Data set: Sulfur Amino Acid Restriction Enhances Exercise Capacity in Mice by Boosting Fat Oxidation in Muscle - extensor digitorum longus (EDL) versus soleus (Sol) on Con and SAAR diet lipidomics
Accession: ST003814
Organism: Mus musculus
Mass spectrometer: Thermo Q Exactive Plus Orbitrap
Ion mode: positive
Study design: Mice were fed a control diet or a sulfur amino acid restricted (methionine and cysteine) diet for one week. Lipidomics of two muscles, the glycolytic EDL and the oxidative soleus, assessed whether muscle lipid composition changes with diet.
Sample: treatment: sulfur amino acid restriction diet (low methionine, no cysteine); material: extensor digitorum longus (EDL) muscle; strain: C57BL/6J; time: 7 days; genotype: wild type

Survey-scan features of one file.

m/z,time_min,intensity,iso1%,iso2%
318.240,7.78,5.0e4,-,-
922.667,7.78,4.0e4,-,-
395.363,7.78,3.5e4,-,-
418.244,7.78,3.5e4,-,-
303.232,7.80,2.9e5,23,-
554.348,7.80,1.7e5,38,-
366.300,7.80,1.5e5,-,-
379.305,7.80,1.4e5,-,-
332.316,7.80,1.1e5,-,-
256.300,7.80,9.1e4,-,-
582.379,7.80,6.8e4,-,-
311.258,7.80,6.3e4,-,-
352.248,7.80,5.4e4,-,-
296.222,7.80,4.7e4,-,-
323.146,7.80,3.9e4,-,-
458.384,7.80,3.3e4,-,-
578.437,7.83,1.4e5,67,-
321.278,7.83,1.3e5,-,-
412.378,7.83,1.1e5,-,-
820.599,7.83,1.1e5,45,-
426.394,7.83,1.0e5,-,-
309.160,7.83,9.3e4,-,-
554.426,7.83,8.3e4,-,-
341.352,7.83,7.0e4,-,-
330.300,7.83,6.0e4,-,-
384.347,7.83,5.2e4,-,-
440.410,7.83,4.9e4,-,-
648.432,7.83,3.7e4,-,-
365.305,7.83,3.3e4,-,-
372.347,7.85,3.1e5,19,-
394.329,7.85,2.5e5,22,-
354.336,7.85,2.3e5,26,-
313.216,7.85,9.8e4,-,-
340.284,7.85,8.3e4,-,-
370.331,7.85,7.9e4,-,-
336.326,7.85,7.9e4,-,-
620.404,7.85,5.8e4,-,-
471.452,7.85,5.8e4,-,-
584.473,7.85,5.4e4,-,-
664.430,7.85,5.3e4,-,-
398.363,7.85,4.7e4,-,-
351.289,7.85,4.7e4,-,-
462.285,7.85,4.6e4,-,-
420.347,7.85,4.5e4,-,-
478.302,7.85,3.3e4,-,-
281.051,7.88,3.4e5,-,-
298.082,7.88,3.4e5,-,-
488.217,7.88,2.5e5,17,-
329.211,7.88,2.3e5,21,-
341.108,7.88,2.3e5,-,-
472.341,7.88,2.2e5,30,-
776.573,7.88,1.9e5,39,-
448.342,7.88,1.9e5,31,-
300.061,7.88,1.7e5,-,-
355.070,7.88,1.6e5,-,-
444.332,7.88,1.4e5,-,-
352.305,7.88,1.3e5,-,-
486.355,7.88,1.1e5,-,-
301.058,7.88,9.9e4,-,-
496.421,7.88,9.7e4,-,-
526.395,7.88,7.9e4,-,-
540.447,7.88,7.4e4,-,-
357.261,7.88,7.2e4,-,-
282.050,7.88,6.7e4,-,-
392.314,7.88,4.9e4,-,-
303.289,7.88,4.6e4,-,-
772.578,7.88,4.3e4,-,-
335.279,7.90,3.5e5,18,-
385.178,7.90,2.0e5,21,-
532.351,7.90,1.5e5,-,-
452.394,7.90,1.1e5,-,-
360.362,7.90,9.6e4,-,-
364.342,7.90,8.4e4,-,-
494.324,7.90,7.2e4,-,-
314.277,7.90,6.0e4,-,-
594.399,7.90,6.0e4,-,-
391.341,7.90,5.7e4,-,-
369.347,7.90,4.3e4,-,-
374.290,7.90,4.3e4,-,-
348.238,7.90,4.0e4,-,-
732.547,7.93,3.1e5,46,-
594.379,7.93,3.0e5,39,-
361.222,7.93,2.6e5,20,-
383.204,7.93,2.1e5,-,-
540.332,7.93,2.0e5,36,-
488.325,7.93,1.8e5,28,-
434.311,7.93,1.6e5,-,-
363.196,7.93,1.5e5,-,-
408.368,7.93,1.2e5,-,-
607.458,7.93,1.1e5,102,-
347.315,7.93,1.0e5,-,-
406.280,7.93,9.2e4,-,-
358.241,7.93,7.6e4,-,-
298.274,7.93,7.5e4,-,-
448.327,7.93,7.1e4,-,-
482.369,7.93,6.4e4,-,-
259.154,7.93,6.3e4,-,-
553.494,7.93,6.3e4,-,-
412.248,7.95,3.0e5,27,-
313.143,7.95,1.5e5,-,-
495.274,7.95,1.4e5,37,-
646.551,7.95,1.3e5,45,-
273.185,7.95,1.0e5,-,-
568.363,7.95,8.9e4,-,-
338.266,7.95,8.8e4,-,-
672.567,7.95,6.7e4,-,-
333.279,7.95,4.5e4,-,-
409.331,7.95,4.2e4,-,-
313.273,7.97,2.8e5,-,-
573.463,7.97,1.7e5,39,-
555.452,7.97,1.7e5,44,-
612.468,7.97,1.3e5,33,-
291.253,7.97,1.3e5,-,-
271.226,7.97,1.2e5,-,-
660.567,7.97,1.1e5,42,-
647.298,7.97,1.1e5,41,-
368.316,7.97,8.9e4,-,-
313.234,7.97,7.7e4,-,-
259.169,7.97,6.2e4,-,-
724.421,7.97,5.4e4,-,-
468.404,7.97,4.7e4,-,-
618.521,7.97,4.1e4,-,-
456.404,7.97,3.7e4,-,-
425.289,7.97,3.7e4,-,-
577.327,7.97,3.3e4,-,-
534.327,7.97,3.0e4,-,-
269.226,8.00,2.3e5,-,-
404.352,8.00,2.0e5,26,-
678.254,8.00,1.9e5,38,-
414.357,8.00,7.7e4,-,-
496.436,8.00,6.8e4,-,-
378.264,8.00,5.4e4,-,-
403.247,8.00,5.2e4,-,-
285.206,8.00,4.9e4,-,-
438.342,8.00,4.7e4,-,-
736.521,8.00,4.1e4,-,-
399.347,8.00,3.6e4,-,-
295.263,8.00,3.3e4,-,-
568.340,8.02,2.0e5,38,-
397.331,8.02,1.3e5,-,-
636.478,8.02,1.2e5,67,-
418.331,8.02,1.2e5,-,-
544.339,8.02,8.6e4,-,-
517.436,8.02,8.2e4,-,-
422.324,8.02,7.9e4,-,-
878.641,8.02,7.2e4,-,-
619.439,8.02,7.1e4,-,-
442.389,8.02,6.9e4,-,-
491.421,8.02,6.3e4,-,-
419.314,8.02,5.5e4,-,-
379.340,8.02,5.0e4,-,-
505.436,8.02,4.6e4,-,-
468.368,8.02,4.4e4,-,-
353.304,8.02,3.9e4,-,-
579.272,8.05,1.8e5,39,-
657.994,8.05,6.8e4,-,-
470.420,8.05,6.3e4,-,-
556.892,8.05,4.9e4,-,-
628.463,8.05,4.8e4,-,-
428.373,8.05,4.3e4,-,-
480.323,8.05,4.1e4,-,-
476.307,8.05,3.5e4,-,-
834.615,8.07,8.9e4,51,-
474.358,8.07,7.8e4,-,-
656.394,8.07,7.4e4,-,-
345.185,8.07,7.1e4,-,-
551.355,8.07,6.1e4,-,-
341.208,8.07,5.5e4,-,-
692.494,8.07,5.0e4,-,-
484.436,8.07,4.1e4,-,-
558.421,8.07,3.2e4,-,-
438.227,8.10,3.1e5,33,-
443.183,8.10,3.1e5,29,-
258.243,8.10,3.0e5,14,-
421.201,8.10,1.6e5,24,-
560.394,8.10,1.3e5,-,-
520.306,8.10,1.2e5,40,-
314.269,8.10,1.1e5,-,-
363.220,8.10,9.5e4,-,-
357.347,8.10,8.2e4,-,-
462.293,8.10,5.2e4,-,-
602.349,8.10,4.6e4,-,-
534.379,8.10,4.6e4,-,-
351.325,8.10,4.6e4,-,-
356.279,8.10,4.6e4,-,-
934.529,8.10,3.9e4,-,-
420.246,8.10,3.4e4,-,-
670.510,8.12,2.3e5,30,-
790.588,8.12,1.9e5,42,-
450.358,8.12,9.6e4,-,-
665.500,8.12,8.4e4,61,-
255.211,8.12,7.7e4,-,-
346.331,8.12,6.3e4,-,-
648.468,8.12,6.1e4,-,-
367.320,8.12,4.5e4,-,-
526.293,8.15,2.1e5,28,-
485.338,8.15,1.5e5,-,-
393.321,8.15,8.4e4,-,-
507.329,8.15,7.7e4,-,-
280.263,8.15,5.3e4,-,-
